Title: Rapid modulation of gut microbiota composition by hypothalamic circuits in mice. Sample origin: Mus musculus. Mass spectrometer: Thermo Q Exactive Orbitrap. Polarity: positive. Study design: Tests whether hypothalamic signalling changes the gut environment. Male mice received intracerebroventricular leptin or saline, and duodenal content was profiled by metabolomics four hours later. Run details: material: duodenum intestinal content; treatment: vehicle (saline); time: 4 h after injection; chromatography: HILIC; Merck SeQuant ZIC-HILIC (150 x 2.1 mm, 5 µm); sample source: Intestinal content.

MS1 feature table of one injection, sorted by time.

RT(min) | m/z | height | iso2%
11.86 | 146.165 | 1.7e5 | -
11.86 | 325.043 | 1.6e5 | -
11.86 | 81.034 | 1.3e5 | -
11.86 | 176.107 | 7.6e4 | -
11.91 | 117.066 | 1.1e6 | -
11.91 | 121.065 | 6.8e5 | -
11.91 | 236.149 | 6.4e5 | -
11.91 | 102.055 | 3.8e5 | -
11.91 | 388.219 | 2.6e5 | -
11.91 | 98.060 | 1.7e5 | -
11.91 | 114.035 | 1.2e5 | -
11.91 | 489.280 | 9.9e4 | -
11.91 | 160.133 | 6.9e4 | -
11.91 | 124.087 | 6.7e4 | -
11.91 | 143.118 | 6.6e4 | -
11.91 | 324.289 | 5.2e4 | -
11.96 | 166.053 | 1.6e6 | -
11.96 | 191.103 | 8.2e5 | -
11.96 | 123.092 | 3.0e5 | -
11.96 | 374.203 | 2.5e5 | -
11.96 | 77.036 | 2.3e5 | -
11.96 | 173.078 | 1.6e5 | -
11.96 | 536.243 | 9.0e4 | -
11.96 | 181.097 | 8.1e4 | -
11.96 | 147.092 | 6.9e4 | -
11.96 | 129.074 | 6.2e4 | -
11.96 | 163.087 | 5.1e4 | -
12.02 | 177.025 | 1.4e6 | -
12.02 | 150.014 | 1.1e6 | -
12.02 | 177.102 | 7.4e5 | -
12.02 | 79.029 | 6.7e5 | -
12.02 | 387.296 | 6.5e5 | -
12.02 | 88.039 | 6.1e5 | -
12.02 | 348.070 | 5.6e5 | -
12.02 | 160.076 | 3.9e5 | -
12.02 | 148.097 | 3.4e5 | -
12.02 | 116.034 | 2.9e5 | -
12.02 | 479.298 | 2.5e5 | -
12.02 | 172.067 | 2.3e5 | -
12.02 | 87.055 | 2.3e5 | -
12.02 | 135.092 | 1.7e5 | -
12.02 | 114.099 | 1.7e5 | -
12.02 | 119.082 | 1.6e5 | -
12.02 | 109.076 | 1.6e5 | -
12.02 | 129.055 | 1.2e5 | -
12.02 | 333.176 | 1.2e5 | -
12.02 | 115.050 | 9.4e4 | -
12.02 | 118.091 | 8.8e4 | -
12.02 | 151.087 | 6.5e4 | -
12.02 | 100.039 | 6.3e4 | -
12.02 | 355.284 | 5.9e4 | -
12.02 | 137.065 | 5.2e4 | -
12.02 | 149.074 | 4.8e4 | -
12.02 | 159.092 | 4.6e4 | -
12.02 | 172.133 | 4.3e4 | -
12.07 | 203.103 | 1.4e6 | -
12.07 | 79.990 | 1.2e6 | -
12.07 | 123.055 | 8.7e5 | -
12.07 | 170.092 | 7.9e5 | -
12.07 | 467.298 | 4.4e5 | -
12.07 | 372.311 | 4.3e5 | -
12.07 | 173.021 | 3.3e5 | -
12.07 | 116.107 | 2.3e5 | -
12.07 | 367.143 | 1.8e5 | -
12.07 | 347.192 | 1.7e5 | -
12.07 | 131.090 | 1.6e5 | -
12.07 | 598.319 | 1.5e5 | -
12.07 | 150.076 | 1.4e5 | -
12.07 | 190.119 | 1.4e5 | -
12.07 | 152.022 | 1.3e5 | -
12.07 | 81.988 | 1.3e5 | -
12.07 | 461.235 | 1.2e5 | -
12.07 | 165.102 | 1.1e5 | -
12.07 | 125.107 | 1.0e5 | -
12.07 | 357.355 | 1.0e5 | -
12.07 | 216.985 | 9.3e4 | -
12.07 | 101.071 | 8.9e4 | -
12.07 | 341.182 | 7.9e4 | -
12.07 | 504.318 | 7.7e4 | -
12.07 | 209.092 | 7.5e4 | -
12.07 | 388.254 | 6.9e4 | -
12.07 | 92.110 | 6.9e4 | -
12.07 | 181.134 | 6.6e4 | -
12.07 | 179.118 | 5.5e4 | -
12.07 | 204.123 | 5.4e4 | -
12.07 | 166.097 | 5.1e4 | -
12.07 | 222.149 | 5.1e4 | -
12.07 | 396.311 | 4.7e4 | -
12.12 | 134.045 | 1.6e6 | -
12.12 | 266.160 | 4.2e5 | -
12.12 | 75.057 | 2.2e5 | -
12.12 | 75.063 | 2.1e5 | -
12.12 | 139.055 | 2.1e5 | -
12.12 | 161.107 | 1.3e5 | -
12.12 | 121.076 | 1.3e5 | -
12.12 | 97.076 | 1.2e5 | -
12.12 | 105.074 | 1.1e5 | -
12.12 | 155.118 | 9.7e4 | -
12.12 | 178.009 | 9.7e4 | -
12.12 | 348.311 | 7.5e4 | -
12.12 | 118.082 | 6.1e4 | -
12.12 | 167.082 | 5.4e4 | -
12.12 | 112.095 | 4.5e4 | -
12.18 | 568.291 | 9.7e5 | -
12.18 | 114.062 | 5.0e5 | -
12.18 | 83.058 | 4.0e5 | -
12.18 | 284.649 | 4.0e5 | -
12.18 | 83.081 | 1.9e5 | -
12.18 | 402.198 | 1.6e5 | -
12.18 | 74.071 | 1.5e5 | -
12.18 | 363.187 | 1.2e5 | -
12.18 | 137.051 | 1.2e5 | -
12.18 | 304.150 | 1.2e5 | -
12.18 | 78.046 | 1.0e5 | -
12.18 | 137.107 | 9.0e4 | -
12.18 | 439.266 | 8.7e4 | -
12.18 | 126.022 | 7.3e4 | -
12.18 | 107.060 | 6.5e4 | -
12.18 | 178.123 | 5.0e4 | -
12.18 | 282.279 | 4.4e4 | -
12.18 | 89.079 | 4.4e4 | -
12.23 | 100.076 | 1.5e6 | -
12.23 | 130.098 | 1.3e6 | -
12.23 | 244.129 | 1.1e6 | -
12.23 | 522.203 | 8.5e5 | -
12.23 | 221.113 | 7.2e5 | -
12.23 | 527.158 | 5.9e5 | -
12.23 | 325.113 | 2.7e5 | -
12.23 | 349.172 | 2.7e5 | -
12.23 | 306.168 | 2.6e5 | -
12.23 | 157.097 | 1.2e5 | -
12.23 | 646.828 | 7.1e4 | -
12.23 | 96.057 | 6.9e4 | -
12.23 | 269.107 | 5.8e4 | -
12.23 | 185.092 | 5.2e4 | -
12.23 | 149.107 | 5.1e4 | -
12.28 | 144.982 | 9.1e5 | -
12.28 | 218.113 | 7.7e5 | -
12.28 | 173.092 | 2.1e5 | -
12.28 | 420.209 | 1.4e5 | -
12.28 | 200.103 | 9.0e4 | -
12.28 | 707.387 | 8.8e4 | -
12.28 | 388.183 | 6.5e4 | -
12.28 | 496.340 | 5.0e4 | -
12.28 | 195.113 | 4.6e4 | -
12.28 | 238.099 | 4.2e4 | -
12.34 | 123.055 | 1.0e6 | -
12.34 | 204.098 | 8.0e5 | -
12.34 | 83.058 | 4.3e5 | -
12.34 | 249.108 | 2.9e5 | -
12.34 | 253.122 | 2.6e5 | -
12.34 | 319.161 | 2.6e5 | -
12.34 | 114.033 | 1.7e5 | -
12.34 | 120.102 | 1.3e5 | -
12.34 | 140.071 | 8.5e4 | -
12.34 | 786.599 | 6.1e4 | -
12.34 | 390.198 | 5.8e4 | -
12.34 | 81.025 | 5.8e4 | -
12.34 | 209.946 | 4.8e4 | -
12.39 | 107.967 | 1.5e5 | -
12.39 | 148.043 | 1.4e5 | -
12.39 | 266.123 | 9.2e4 | -
12.39 | 152.082 | 7.6e4 | -
12.39 | 148.994 | 5.5e4 | -
12.39 | 175.954 | 5.4e4 | -
12.39 | 256.175 | 4.2e4 | -
12.39 | 134.071 | 3.7e4 | -
12.44 | 605.366 | 1.4e6 | -
12.44 | 291.163 | 7.2e5 | -
12.44 | 126.055 | 6.2e5 | -
12.44 | 110.059 | 2.4e5 | -
12.44 | 303.186 | 2.2e5 | -
12.44 | 179.104 | 1.6e5 | -
12.44 | 483.292 | 1.4e5 | -
12.44 | 103.054 | 6.6e4 | -
12.44 | 242.150 | 4.7e4 | -
12.44 | 136.043 | 3.8e4 | -
12.50 | 276.158 | 1.1e6 | -
12.50 | 159.076 | 3.4e5 | -
12.50 | 431.261 | 1.0e5 | -
12.50 | 435.271 | 9.9e4 | -
12.50 | 230.113 | 9.3e4 | -
12.55 | 401.287 | 5.8e5 | -
12.55 | 527.158 | 5.4e5 | -
12.55 | 640.439 | 5.4e5 | -
12.55 | 114.062 | 5.3e5 | -
12.55 | 499.266 | 3.5e5 | -
12.55 | 382.244 | 2.3e5 | -
12.55 | 247.165 | 2.0e5 | -
12.55 | 166.081 | 1.3e5 | -
12.55 | 142.061 | 9.4e4 | -
12.55 | 204.087 | 8.8e4 | -
12.55 | 245.186 | 7.3e4 | -
12.55 | 181.072 | 6.2e4 | -
12.55 | 175.116 | 6.0e4 | -
12.55 | 152.059 | 5.5e4 | -
12.55 | 295.226 | 5.0e4 | -
12.55 | 196.097 | 4.4e4 | -
12.55 | 219.134 | 4.4e4 | -
12.61 | 113.071 | 3.5e5 | -
12.61 | 554.330 | 3.3e5 | -
12.61 | 160.080 | 2.1e5 | -
12.61 | 205.082 | 8.3e4 | -
12.66 | 498.340 | 9.4e5 | -
12.66 | 305.145 | 7.6e4 | -
12.66 | 159.113 | 3.9e4 | -
12.71 | 198.053 | 9.7e5 | -
12.71 | 129.102 | 4.8e5 | -
12.71 | 122.081 | 4.1e5 | -
12.71 | 264.097 | 3.2e5 | -
12.71 | 173.021 | 2.0e5 | -
12.71 | 472.325 | 1.4e5 | -
12.71 | 133.099 | 7.4e4 | -
12.71 | 81.064 | 6.3e4 | -
12.71 | 496.287 | 5.8e4 | -
12.71 | 95.056 | 5.0e4 | -
12.71 | 109.072 | 4.5e4 | -
12.71 | 402.198 | 4.4e4 | -
12.71 | 214.253 | 4.2e4 | -
12.77 | 124.100 | 1.1e6 | -
12.77 | 146.092 | 1.1e6 | -
12.77 | 248.124 | 5.0e5 | -
12.77 | 129.066 | 4.6e5 | -
12.77 | 131.081 | 4.0e5 | -
12.77 | 249.673 | 3.1e5 | -
12.77 | 227.144 | 3.1e5 | -
12.77 | 110.059 | 2.6e5 | -
12.77 | 128.082 | 2.3e5 | -
12.77 | 469.240 | 2.2e5 | -
12.77 | 405.253 | 1.5e5 | -
12.77 | 252.144 | 1.5e5 | -
12.77 | 156.077 | 1.3e5 | -
12.77 | 517.822 | 1.1e5 | -
12.77 | 407.265 | 1.1e5 | -
12.77 | 168.123 | 1.0e5 | -
12.77 | 403.255 | 9.5e4 | -
12.77 | 150.077 | 8.1e4 | -
12.77 | 86.024 | 6.4e4 | -
12.77 | 344.228 | 5.3e4 | -
12.77 | 126.091 | 5.2e4 | -
12.77 | 102.128 | 4.7e4 | -
12.77 | 602.271 | 3.9e4 | -
12.82 | 100.076 | 1.5e6 | -
12.82 | 234.108 | 4.7e5 | -
12.82 | 113.107 | 3.3e5 | -
12.82 | 280.070 | 3.2e5 | -
12.82 | 278.135 | 2.3e5 | -
12.82 | 470.333 | 1.6e5 | -
12.82 | 451.266 | 8.3e4 | -
12.82 | 129.055 | 5.8e4 | -
12.82 | 228.128 | 3.7e4 | -
12.88 | 148.097 | 5.1e5 | -
12.88 | 372.188 | 2.6e5 | -
12.88 | 555.386 | 1.5e5 | -
12.88 | 278.197 | 8.2e4 | -
12.88 | 127.039 | 5.6e4 | -
12.93 | 177.087 | 7.0e5 | -
12.93 | 373.281 | 6.3e5 | -
12.93 | 425.250 | 6.0e4 | -
12.98 | 218.113 | 1.1e6 | -
12.98 | 207.098 | 9.1e5 | -
12.98 | 439.266 | 3.4e5 | -
12.98 | 659.387 | 3.2e5 | -
12.98 | 350.734 | 2.6e5 | -
12.98 | 700.460 | 2.2e5 | -
12.98 | 187.144 | 9.6e4 | -
12.98 | 170.100 | 5.4e4 | -
13.04 | 133.061 | 7.7e5 | -
13.04 | 421.255 | 7.6e4 | -
13.04 | 474.328 | 7.4e4 | -
13.04 | 141.958 | 4.2e4 | -
13.14 | 100.076 | 1.7e6 | -
13.14 | 123.055 | 9.7e5 | -
13.14 | 169.097 | 6.2e5 | -
13.14 | 470.308 | 1.9e5 | -
13.14 | 235.092 | 1.3e5 | -
13.14 | 368.229 | 1.2e5 | -
13.14 | 282.119 | 1.1e5 | -
13.14 | 547.323 | 7.0e4 | -
13.14 | 241.129 | 6.4e4 | -
13.14 | 158.964 | 6.4e4 | -
13.14 | 331.161 | 6.3e4 | -
13.14 | 319.124 | 6.2e4 | -
13.20 | 204.098 | 5.0e5 | -
13.20 | 248.124 | 3.2e5 | -
13.20 | 387.271 | 2.1e5 | -
13.20 | 107.967 | 1.9e5 | -
13.20 | 469.277 | 1.7e5 | -
13.20 | 110.060 | 1.7e5 | -
13.20 | 374.284 | 1.4e5 | -
13.20 | 430.302 | 1.2e5 | -
13.20 | 90.977 | 1.1e5 | -
13.20 | 444.318 | 8.8e4 | -
13.20 | 419.242 | 8.0e4 | -
13.20 | 391.236 | 7.0e4 | -
13.20 | 186.087 | 5.6e4 | -
13.20 | 610.540 | 5.1e4 | -
13.20 | 195.088 | 4.0e4 | -
13.25 | 401.287 | 3.9e5 | -
13.25 | 224.113 | 1.7e5 | -
13.25 | 346.172 | 1.1e5 | -
13.25 | 138.995 | 4.6e4 | -
13.25 | 167.013 | 4.4e4 | -
13.25 | 282.279 | 4.2e4 | -
13.25 | 228.196 | 3.8e4 | -
13.25 | 80.948 | 3.8e4 | -
13.30 | 79.990 | 7.7e5 | -
13.30 | 372.187 | 3.1e5 | -
13.30 | 484.324 | 2.7e5 | -
13.30 | 581.852 | 1.7e5 | -
13.30 | 601.334 | 1.2e5 | -
13.30 | 242.665 | 1.0e5 | -
13.30 | 132.107 | 9.2e4 | -
13.30 | 181.988 | 8.0e4 | -
13.30 | 388.305 | 5.3e4 | -
13.30 | 154.061 | 3.6e4 | -
13.36 | 540.314 | 5.5e5 | -
13.36 | 552.314 | 1.9e5 | -
13.36 | 150.077 | 6.4e4 | -
13.41 | 131.081 | 5.5e5 | -
13.41 | 67.042 | 5.1e5 | -
13.41 | 276.661 | 3.5e5 | -
13.41 | 117.066 | 3.4e5 | -
13.41 | 83.081 | 2.6e5 | -
13.41 | 130.123 | 1.0e5 | -
13.41 | 358.035 | 9.0e4 | -
13.41 | 68.050 | 7.7e4 | -
13.41 | 158.081 | 7.1e4 | -
13.46 | 104.107 | 1.1e6 | -
13.46 | 794.298 | 1.0e6 | -
13.46 | 98.983 | 6.5e5 | -
13.46 | 108.068 | 5.4e5 | -
13.46 | 553.169 | 5.3e5 | -
13.46 | 371.169 | 4.4e5 | -
13.46 | 401.234 | 2.5e5 | -
13.46 | 166.026 | 2.4e5 | -
13.46 | 64.777 | 2.0e5 | -
13.46 | 166.062 | 2.0e5 | -
13.46 | 542.172 | 1.9e5 | -
13.46 | 221.655 | 1.7e5 | -
13.46 | 173.129 | 1.3e5 | -
13.46 | 443.589 | 1.3e5 | -
13.46 | 114.055 | 1.3e5 | -
13.46 | 352.296 | 1.1e5 | -
13.46 | 118.090 | 1.0e5 | -
13.46 | 138.055 | 7.8e4 | -
13.46 | 73.084 | 4.9e4 | -
13.52 | 258.001 | 1.1e6 | -
13.52 | 591.350 | 4.1e5 | -
13.52 | 382.226 | 3.1e5 | -
13.52 | 296.179 | 2.8e5 | -
13.52 | 83.041 | 2.7e5 | -
13.52 | 308.090 | 2.2e5 | -
13.52 | 81.042 | 1.2e5 | -
13.52 | 305.145 | 1.1e5 | -
13.52 | 116.067 | 9.5e4 | -
13.52 | 175.116 | 6.6e4 | -
13.52 | 167.082 | 5.2e4 | -
13.57 | 266.160 | 1.6e6 | -
13.57 | 442.302 | 2.3e5 | -
13.57 | 515.355 | 1.7e5 | -
13.57 | 107.060 | 4.3e4 | -
13.62 | 138.103 | 1.0e6 | -
13.62 | 368.229 | 4.1e5 | -
13.62 | 163.071 | 4.0e5 | -
13.62 | 373.256 | 1.8e5 | -
13.62 | 110.059 | 1.5e5 | -
13.62 | 199.108 | 5.7e4 | -
13.68 | 269.161 | 1.7e6 | -
13.68 | 275.135 | 1.5e6 | -
13.68 | 123.055 | 9.6e5 | -
13.68 | 387.271 | 9.1e5 | -
13.68 | 524.800 | 5.1e5 | -
13.68 | 532.318 | 9.0e4 | -
13.68 | 149.071 | 7.3e4 | -
13.68 | 81.064 | 5.6e4 | -
13.68 | 100.039 | 4.9e4 | -
13.68 | 166.098 | 4.8e4 | -
13.68 | 118.065 | 3.5e4 | -
13.73 | 100.076 | 1.6e6 | -
13.73 | 132.077 | 1.3e6 | -
13.73 | 456.318 | 4.5e5 | -
13.73 | 359.265 | 3.6e5 | -
13.73 | 542.068 | 2.3e5 | -
13.73 | 302.218 | 1.9e5 | -
13.73 | 138.058 | 1.7e5 | -
13.73 | 182.092 | 9.4e4 | -
13.73 | 430.302 | 9.1e4 | -
13.73 | 645.372 | 8.4e4 | -
13.73 | 160.133 | 5.4e4 | -
13.73 | 459.219 | 5.3e4 | -
13.73 | 233.106 | 5.0e4 | -
13.73 | 86.024 | 4.6e4 | -
13.78 | 261.119 | 4.8e5 | -
13.78 | 220.093 | 2.6e5 | -
13.78 | 114.034 | 1.8e5 | -
13.78 | 500.246 | 1.6e5 | -
13.78 | 219.129 | 1.5e5 | -
13.78 | 416.286 | 1.3e5 | -
13.78 | 366.213 | 8.1e4 | -
